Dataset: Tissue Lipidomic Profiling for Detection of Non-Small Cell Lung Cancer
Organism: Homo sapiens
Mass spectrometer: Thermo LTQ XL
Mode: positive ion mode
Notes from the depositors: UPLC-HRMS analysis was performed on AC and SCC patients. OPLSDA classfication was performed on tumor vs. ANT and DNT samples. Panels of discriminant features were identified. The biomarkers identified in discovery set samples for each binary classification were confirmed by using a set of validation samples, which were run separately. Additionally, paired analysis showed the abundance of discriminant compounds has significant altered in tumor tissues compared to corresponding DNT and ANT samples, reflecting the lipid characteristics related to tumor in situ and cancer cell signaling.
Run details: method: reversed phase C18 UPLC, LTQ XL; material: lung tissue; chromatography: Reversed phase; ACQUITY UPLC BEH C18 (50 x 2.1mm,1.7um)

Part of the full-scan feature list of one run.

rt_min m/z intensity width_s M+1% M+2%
12.37 443.399 2.4e3 9 - -
12.37 719.549 2.1e3 13 - -
12.37 74.096 2.1e3 17 - -
12.37 245.194 2.1e3 18 - -
12.37 135.002 2.1e3 29 - -
12.39 386.352 6.1e3 93 - -
12.39 728.611 3.5e3 11 - -
12.39 192.138 2.5e3 58 - -
12.39 241.734 1.8e3 5 - -
12.40 197.129 2.0e4 6 - -
12.40 225.150 6.8e3 7 - -
12.40 244.193 4.8e3 5 - -
12.40 70.935 3.3e3 17 - -
12.40 358.371 2.3e3 23 - -
12.40 336.325 2.2e3 9 - -
12.40 130.160 1.7e3 15 - -
12.42 338.345 8.1e3 20 - -
12.42 384.340 7.2e3 18 - -
12.42 117.101 2.5e3 15 - -
12.42 494.563 1.8e3 27 - -
12.44 197.202 8.3e3 11 - -
12.44 214.091 4.3e3 8 - -
12.44 284.294 2.1e3 16 - -
12.44 428.335 2.0e3 57 - -
12.46 184.985 2.3e3 32 - -
12.46 220.039 1.8e3 10 - -
12.47 79.021 5.6e4 34 - -
12.47 171.149 5.2e4 26 - -
12.47 168.124 4.0e3 10 - -
12.47 205.088 3.1e3 26 - -
12.47 750.592 2.9e3 4 - -
12.47 149.023 2.3e3 13 - -
12.47 174.129 2.3e3 8 - -
12.47 751.586 2.0e3 11 - -
12.47 315.742 1.8e3 5 - -
12.47 356.352 1.7e3 15 - -
12.49 407.336 9.4e3 42 - -
12.49 726.540 4.4e3 13 - -
12.49 744.550 3.2e3 24 67 -
12.49 752.565 2.8e3 9 - -
12.49 158.117 2.1e3 15 - -
12.49 96.046 2.1e3 16 - -
12.51 422.306 4.5e3 21 - -
12.51 228.198 2.6e3 28 - -
12.51 733.617 2.2e3 12 - -
12.51 339.334 2.1e3 17 - -
12.51 415.388 2.0e3 22 - -
12.53 102.132 1.7e3 18 - -
12.54 413.270 4.8e3 39 - -
12.54 744.561 2.7e3 10 - -
12.54 65.018 2.6e3 23 - -
12.54 294.154 1.9e3 6 - -
12.56 171.149 4.8e4 16 - -
12.56 88.075 3.7e4 9 - -
12.56 328.288 4.9e3 19 - -
12.56 296.258 2.2e3 18 - -
12.56 268.103 2.0e3 11 - -
12.56 163.132 1.9e3 9 - -
12.56 753.559 1.7e3 14 - -
12.58 392.291 9.1e3 30 - -
12.58 197.205 8.5e3 10 - -
12.58 158.965 6.2e3 10 - -
12.58 244.193 6.0e3 8 - -
12.58 199.136 5.9e3 7 - -
12.58 443.400 3.5e3 5 - -
12.58 167.014 2.7e3 8 - -
12.58 790.532 2.7e3 19 69 -
12.58 339.348 2.6e3 28 - -
12.58 333.151 2.1e3 5 - -
12.58 197.286 2.0e3 12 - -
12.58 241.748 2.0e3 15 - -
12.60 61.064 7.9e4 20 - -
12.60 768.554 7.4e4 12 41 -
12.60 60.044 3.8e4 7 - -
12.60 105.042 8.9e3 17 - -
12.60 101.071 3.5e3 8 - -
12.60 209.155 3.2e3 12 - -
12.60 408.334 2.2e3 24 - -
12.60 90.976 2.2e3 58 - -
12.60 126.054 2.1e3 20 - -
12.60 315.754 1.9e3 9 - -
12.60 211.086 1.8e3 10 - -
12.60 370.294 1.7e3 18 - -
12.61 72.080 4.1e3 32 - -
12.61 282.278 2.9e3 8 - -
12.61 356.319 1.9e3 8 - -
12.63 103.111 8.7e4 12 - -
12.63 117.102 2.5e3 14 - -
12.63 149.023 2.2e3 12 - -
12.63 279.165 1.8e3 12 - -
12.65 79.021 5.1e4 17 - -
12.65 770.569 4.9e3 12 - -
12.65 429.774 3.6e3 5 - -
12.65 350.269 2.0e3 10 - -
12.66 59.060 8.7e4 17 - -
12.66 225.149 1.4e4 5 - -
12.66 788.614 3.0e3 19 - -
12.66 384.369 2.8e3 10 - -
12.66 151.035 2.4e3 18 - -
12.66 243.178 2.2e3 64 - -
12.66 160.096 2.2e3 31 - -
12.66 228.159 1.9e3 9 - -
12.68 338.333 6.4e3 5 - -
12.68 199.138 6.1e3 13 - -
12.68 218.141 4.5e3 6 - -
12.68 136.062 3.4e3 8 - -
12.68 358.370 2.1e3 6 - -
12.70 227.164 2.4e4 297 - -
12.70 796.628 9.1e3 12 - -
12.70 76.039 8.7e3 25 - -
12.70 197.207 8.5e3 15 - -
12.70 277.127 2.7e3 18 - -
12.70 123.095 2.3e3 21 - -
12.72 79.843 3.2e4 17 - -
12.72 740.553 6.9e3 15 40 -
12.72 752.566 2.2e3 7 - -
12.72 741.569 2.0e3 9 - -
12.73 796.617 1.4e4 19 60 -
12.73 103.122 5.8e3 17 - -
12.73 79.954 5.7e3 11 - -
12.73 199.141 5.1e3 8 - -
12.73 226.151 1.9e3 21 - -
12.75 214.091 2.7e3 8 - -
12.77 60.044 4.0e4 26 - -
12.77 197.209 8.5e3 12 - -
12.77 96.044 8.5e3 22 - -
12.77 144.102 3.4e3 20 - -
12.77 234.999 2.8e3 39 - -
12.77 331.338 2.1e3 23 - -
12.77 198.131 1.9e3 33 - -
12.77 197.290 1.8e3 4 - -
12.78 760.593 7.0e3 4 - -
12.78 740.563 4.5e3 8 - -
12.78 152.071 3.1e3 6 - -
12.78 338.330 3.1e3 5 - -
12.78 382.330 2.3e3 68 - -
12.78 220.039 2.0e3 11 - -
12.80 797.633 5.1e3 10 - -
12.80 718.603 3.9e3 17 - -
12.80 195.124 3.2e3 12 - -
12.80 301.144 2.9e3 62 - -
12.80 158.117 2.5e3 6 - -
12.80 261.961 2.4e3 36 - -
12.80 128.070 2.3e3 72 - -
12.80 189.102 1.8e3 58 - -
12.82 748.593 4.4e3 9 - -
12.82 718.545 2.6e3 8 - -
12.82 384.369 2.5e3 6 - -
12.82 120.044 2.4e3 29 - -
12.82 618.875 2.3e3 8 - -
12.82 423.305 1.7e3 5 - -
12.82 156.101 1.7e3 19 - -
12.84 61.064 7.9e4 7 3 -
12.84 684.200 2.3e4 15 53 -
12.84 197.205 8.2e3 8 - -
12.84 199.133 6.1e3 33 - -
12.84 121.125 3.3e3 7 - -
12.84 1229.639 2.7e3 13 - -
12.85 796.627 8.7e3 7 - -
12.85 760.582 6.9e3 12 - -
12.85 388.393 3.0e3 64 - -
12.85 384.324 2.5e3 25 - -
12.85 358.370 2.1e3 21 - -
12.87 596.594 2.6e4 17 - -
12.87 748.581 7.3e3 15 42 -
12.87 552.532 3.9e3 11 - -
12.87 429.776 3.4e3 8 - -
12.87 792.562 2.7e3 24 - -
12.87 966.990 2.6e3 8 - -
12.87 106.085 1.8e3 20 - -
12.87 202.107 1.8e3 6 - -
12.89 171.149 4.9e4 9 - -
12.89 79.021 4.5e4 10 - -
12.89 146.081 3.5e3 6 - -
12.89 255.195 3.3e3 48 - -
12.89 741.564 2.3e3 8 - -
12.89 574.513 2.1e3 13 - -
12.89 284.294 1.9e3 22 - -
12.89 197.286 1.8e3 5 - -
12.90 790.557 2.7e4 19 - -
12.90 746.593 5.0e3 16 - -
12.90 597.606 4.8e3 18 - -
12.90 385.357 4.4e3 18 - -
12.90 168.124 3.6e3 9 - -
12.90 172.134 3.5e3 8 - -
12.90 277.127 2.2e3 26 - -
12.92 686.196 6.6e3 13 - -
12.92 822.633 5.6e3 12 - -
12.92 186.045 4.7e3 82 - -
12.92 792.572 3.1e3 18 - -
12.92 598.601 2.6e3 17 - -
12.92 796.527 1.9e3 9 - -
12.94 749.595 2.8e3 12 - -
12.94 812.537 2.3e3 16 - -
12.94 339.337 1.9e3 11 - -
12.94 315.755 1.8e3 12 - -
12.94 219.142 1.7e3 25 - -
12.96 61.064 7.5e4 6 - -
12.96 197.199 8.9e3 5 - -
12.96 152.071 5.9e3 22 - -
12.96 822.646 3.8e3 22 51 -
12.96 124.075 3.3e3 34 - -
12.96 97.075 2.8e3 29 - -
12.96 239.148 2.3e3 51 - -
12.96 246.243 2.0e3 22 - -
12.96 374.364 1.8e3 13 - -
12.96 195.137 1.8e3 12 - -
12.97 791.560 1.0e4 20 - -
12.97 384.340 7.2e3 14 - -
12.97 597.598 6.9e3 21 - -
12.97 209.155 3.3e3 4 - -
12.97 174.129 3.3e3 8 - -
12.97 590.568 2.7e3 5 - -
12.97 766.572 2.7e3 16 - -
12.97 199.131 2.6e3 8 - -
12.97 189.098 2.3e3 7 - -
12.97 132.065 2.3e3 21 - -
12.97 589.572 2.0e3 18 - -
12.97 452.388 1.7e3 18 - -
12.99 744.590 7.8e4 16 33 -
12.99 384.358 8.3e3 18 - -
12.99 786.606 5.7e3 6 - -
12.99 197.130 4.2e3 12 - -
12.99 589.562 3.0e3 23 - -
12.99 775.612 2.4e3 11 - -
12.99 279.165 2.3e3 7 - -
12.99 296.257 1.9e3 21 - -
12.99 302.308 1.8e3 11 - -
12.99 199.127 1.8e3 11 - -
13.01 443.400 2.1e3 13 - -
13.03 384.337 4.7e3 31 - -
13.03 745.563 2.6e3 5 - -
13.03 64.017 2.4e3 9 - -
13.03 158.965 2.1e3 9 - -
13.03 333.151 2.0e3 44 - -
13.04 244.193 5.6e3 15 - -
13.04 184.171 4.6e3 7 - -
13.04 160.180 2.9e3 30 - -
13.04 230.174 2.7e3 20 - -
13.04 199.991 2.6e3 9 - -
13.04 370.294 1.7e3 24 - -
13.06 59.060 8.1e4 23 - -
13.06 116.143 2.7e4 35 - -
13.06 338.345 7.4e3 20 - -
13.06 199.138 4.6e3 8 - -
13.06 776.565 3.5e3 8 - -
13.06 820.630 2.3e3 6 - -
13.06 109.075 2.1e3 21 - -
13.06 243.159 1.9e3 20 - -
13.06 220.039 1.9e3 8 - -
13.06 172.096 1.8e3 40 - -
13.06 197.118 1.8e3 9 - -
13.08 791.570 7.2e3 10 - -
13.08 744.549 5.6e3 20 - -
13.08 838.633 4.3e3 7 - -
13.08 181.133 2.4e3 23 - -
13.09 61.064 8.9e4 8 - -
13.09 745.554 4.4e3 13 - -
13.09 774.549 2.9e3 8 - -
13.09 261.960 2.6e3 58 - -
13.09 199.143 2.2e3 16 - -
13.09 241.754 2.1e3 16 - -
13.09 315.760 1.8e3 12 - -
13.11 752.558 3.7e4 16 45 9
13.11 744.562 7.6e3 12 - -
13.11 522.594 7.4e3 25 - -
13.11 747.614 2.9e3 7 - -
13.11 187.127 2.5e3 10 - -
13.11 197.288 1.9e3 10 - -
13.11 339.336 1.9e3 13 - -
13.13 197.205 9.5e3 13 - -
13.13 432.237 2.0e3 9 - -
13.13 53.538 1.8e3 26 - -
13.14 794.604 4.0e4 16 - -
13.14 837.617 2.5e4 16 26 -
13.14 790.566 9.3e3 7 - -
13.14 742.568 2.9e3 12 - -
13.14 117.102 2.8e3 23 - -
13.14 121.126 1.7e3 20 - -
13.16 776.556 5.6e3 16 64 -
13.16 796.607 3.4e3 15 - -
13.16 214.144 2.5e3 8 - -
13.16 770.612 2.0e3 11 - -
13.16 768.563 1.9e3 11 - -
13.18 197.207 8.9e3 6 - -
13.18 180.101 4.0e3 22 - -
13.18 168.124 2.8e3 8 - -
13.18 774.538 2.7e3 13 - -
13.18 336.325 2.2e3 12 - -
13.20 218.140 7.4e3 10 - -
13.20 273.490 6.7e3 36 - -
13.20 820.618 4.9e3 15 - -
13.20 391.291 4.4e3 11 - -
13.20 158.965 3.5e3 10 - -
13.20 967.005 2.8e3 16 - -
13.20 86.059 2.5e3 12 - -
13.20 174.112 2.3e3 25 - -
13.20 428.337 2.2e3 20 - -
13.20 786.607 1.9e3 8 - -
13.21 836.615 5.8e4 15 - -
13.21 795.607 2.0e4 18 - -
13.21 812.613 1.7e4 18 35 -
13.21 774.597 1.1e4 15 41 -
13.21 719.585 7.5e3 12 - -
13.21 199.130 6.4e3 8 - -
13.21 171.151 5.9e3 14 - -
13.21 796.622 5.1e3 5 - -
13.21 821.623 4.1e3 11 - -
13.21 775.612 3.8e3 12 - -
13.21 339.348 3.0e3 27 - -
13.21 338.329 3.0e3 13 - -
13.21 80.067 3.0e3 8 - -
13.21 205.074 2.7e3 87 - -
13.21 144.065 2.3e3 15 - -
13.21 227.083 2.3e3 20 - -
13.21 743.573 2.1e3 6 - -
13.21 384.325 2.1e3 15 - -
13.21 393.289 2.0e3 51 - -
13.21 260.185 1.9e3 6 - -
13.21 120.101 1.8e3 9 - -
13.23 60.044 3.9e4 22 - -
13.23 745.602 5.2e3 6 - -
13.23 406.322 2.5e3 7 - -
13.23 174.129 2.3e3 6 - -
13.23 199.128 2.0e3 12 - -
13.23 122.081 1.8e3 12 - -
13.25 136.061 7.2e3 9 - -
13.25 144.102 3.2e3 10 - -
13.26 429.790 3.2e3 7 - -
13.26 429.402 3.2e3 15 - -
13.26 120.044 2.4e3 22 - -
13.26 792.565 2.4e3 8 - -
13.26 118.061 1.7e3 14 - -
13.28 197.211 9.0e3 7 - -
13.28 228.198 3.2e3 36 - -
13.28 111.055 2.8e3 52 - -
13.28 778.573 2.7e3 25 - -
13.28 168.124 2.4e3 25 - -
13.28 302.144 2.3e3 39 - -
13.28 84.084 2.1e3 9 - -
13.30 225.148 2.0e4 54 13 -
13.30 412.377 3.1e3 100 - -
13.30 213.004 2.1e3 40 - -
13.30 124.039 1.9e3 13 - -
13.30 158.081 1.8e3 27 - -
13.30 197.291 1.7e3 6 - -
13.32 79.021 4.9e4 23 - -
13.32 290.200 4.9e3 27 - -
13.32 201.008 3.8e3 12 - -
13.32 356.351 2.1e3 20 - -
13.32 256.177 1.9e3 7 - -
13.33 790.565 4.6e3 5 - -
13.33 768.583 2.6e3 26 - -
13.33 796.621 2.4e3 7 - -
13.35 144.101 5.7e3 6 - -
13.35 199.142 5.0e3 4 - -
13.35 838.641 4.0e3 18 - -
13.35 967.058 2.6e3 10 - -
13.35 618.919 2.6e3 10 - -
13.35 494.563 1.7e3 7 - -
13.37 97.075 2.6e3 22 - -
13.37 768.595 2.3e3 9 - -
13.37 202.180 2.0e3 18 - -
13.37 184.985 1.9e3 18 - -
13.37 239.148 1.7e3 8 - -
13.38 199.138 5.2e3 4 - -
13.38 197.130 3.4e3 8 - -
13.38 164.091 3.4e3 10 - -
13.38 135.002 2.5e3 44 - -
13.38 190.107 2.0e3 13 - -
13.38 749.611 2.0e3 14 - -
13.40 197.128 2.2e4 43 - -
13.40 72.080 3.3e3 15 - -
13.40 241.143 2.8e3 64 - -
13.40 432.236 2.6e3 33 - -
13.40 187.128 2.5e3 13 - -
13.40 680.479 2.2e3 33 - -
13.42 88.075 4.0e4 20 - -
13.42 82.957 8.0e3 15 - -
13.42 101.070 6.2e3 20 - -
13.42 70.935 2.3e3 13 - -
13.42 260.185 1.8e3 21 - -
13.44 131.081 4.2e3 32 - -
13.44 212.151 3.0e3 28 - -
13.44 795.617 2.7e3 9 - -
13.44 563.460 1.7e3 10 - -
13.45 158.964 2.5e4 36 - -
13.45 170.066 1.1e4 45 - -
13.45 90.054 8.0e3 10 - -
13.45 146.081 5.8e3 5 - -
13.45 199.134 5.5e3 11 - -
13.45 132.065 2.9e3 15 - -
13.45 839.631 2.5e3 21 - -
13.45 104.106 2.0e3 16 - -
13.45 296.258 1.8e3 8 - -
13.47 61.064 6.2e4 6 - -
13.47 116.081 6.5e3 17 - -
13.47 167.013 5.1e3 5 - -
13.47 718.581 4.7e3 5 - -
13.47 258.172 2.3e3 7 - -
